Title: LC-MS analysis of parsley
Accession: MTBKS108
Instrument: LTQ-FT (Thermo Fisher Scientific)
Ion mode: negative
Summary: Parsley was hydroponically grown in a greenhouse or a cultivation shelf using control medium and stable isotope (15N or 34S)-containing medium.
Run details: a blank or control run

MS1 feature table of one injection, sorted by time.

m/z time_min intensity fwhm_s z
736.7083 10.16 7.1e2 23 -
526.2116 10.25 1.1e3 19 -
180.9723 10.41 1.0e3 12 -
326.9036 10.53 2.7e3 25 -
439.8887 10.53 2.1e3 22 -
650.0133 10.53 2.0e3 13 -
581.5925 10.53 1.9e3 34 -
526.2046 10.53 1.8e3 28 -
458.8796 10.53 1.8e3 15 -
526.8766 10.53 1.7e3 19 -
322.9047 10.53 1.5e3 16 -
613.9037 10.53 1.5e3 31 -
258.9159 10.53 1.4e3 21 -
526.2318 10.53 1.3e3 18 -
690.6414 10.53 1.3e3 59 -
390.9017 10.53 1.3e3 19 -
510.8817 10.53 1.2e3 12 -
480.4505 10.53 1.2e3 27 -
504.8944 10.53 1.1e3 15 -
1105.0538 10.53 1.1e3 22 -
552.5132 10.53 1.1e3 59 -
300.9323 10.53 1.1e3 19 -
436.9072 10.53 1.0e3 19 -
442.8940 10.53 1.0e3 12 -
333.9385 10.53 9.1e2 15 -
501.8629 10.53 8.5e2 18 -
442.0141 10.53 8.3e2 25 -
519.5899 10.53 7.2e2 22 -
664.8462 10.53 7.1e2 12 -
944.8080 10.57 3.2e3 12 -
575.8638 10.57 3.1e3 19 -
596.8852 10.57 3.1e3 12 -
843.1048 10.57 3.1e3 19 -
594.8632 10.57 3.1e3 12 -
594.8558 10.57 3.1e3 12 -
623.3934 10.57 3.0e3 12 -
517.7218 10.57 2.9e3 19 -
964.8345 10.57 2.8e3 19 -
962.2555 10.57 2.8e3 19 -
581.6164 10.57 2.8e3 16 -
589.4001 10.57 2.8e3 12 -
664.8723 10.57 2.7e3 12 -
562.9556 10.57 2.7e3 19 -
662.8425 10.57 2.6e3 15 -
650.0400 10.57 2.6e3 22 -
537.9006 10.57 2.6e3 19 -
711.8382 10.57 2.6e3 15 -
1132.7972 10.57 2.6e3 15 -
870.8025 10.57 2.6e3 12 -
614.7438 10.57 2.5e3 19 -
582.8813 10.57 2.5e3 16 -
750.2102 10.57 2.5e3 19 -
657.3869 10.57 2.4e3 12 -
526.2227 10.57 2.4e3 18 -
691.3803 10.57 2.4e3 12 -
959.6908 10.57 2.3e3 19 -
526.8674 10.57 2.3e3 16 -
732.8587 10.57 2.3e3 12 -
612.6516 10.57 2.2e3 19 -
1120.6275 10.57 2.2e3 19 -
730.8270 10.57 2.1e3 12 -
967.4272 10.57 2.1e3 19 -
747.0968 10.57 2.1e3 19 -
736.7089 10.57 2.1e3 22 -
561.2005 10.57 2.1e3 19 -
718.8547 10.57 2.0e3 12 -
563.8373 10.57 2.0e3 15 -
555.4063 10.57 2.0e3 12 -
469.9135 10.57 1.9e3 12 -
390.8919 10.57 1.9e3 19 -
1127.6474 10.57 1.9e3 19 -
748.6501 10.57 1.9e3 19 -
605.8883 10.57 1.9e3 12 -
673.2275 10.57 1.9e3 15 -
1124.1265 10.57 1.9e3 19 -
613.9271 10.57 1.9e3 16 -
779.8258 10.57 1.8e3 12 -
646.8561 10.57 1.8e3 12 -
560.3270 10.57 1.8e3 15 -
562.8914 10.57 1.8e3 12 -
480.4683 10.57 1.8e3 22 -
1122.3737 10.57 1.7e3 19 -
677.0254 10.57 1.7e3 15 -
578.8693 10.57 1.7e3 12 -
458.8889 10.57 1.7e3 15 -
446.9062 10.57 1.6e3 19 -
480.4611 10.57 1.6e3 19 -
673.8752 10.57 1.6e3 12 -
850.0418 10.57 1.5e3 26 -
730.8396 10.57 1.5e3 12 -
514.8935 10.57 1.5e3 19 -
841.1350 10.57 1.5e3 19 -
675.7546 10.57 1.5e3 15 -
1125.8841 10.57 1.4e3 19 -
481.1377 10.57 1.3e3 19 -
581.6279 10.57 1.3e3 18 -
401.9257 10.57 1.3e3 19 -
483.0746 10.57 1.3e3 19 -
552.5351 10.57 1.3e3 16 -
846.0769 10.57 1.3e3 15 1
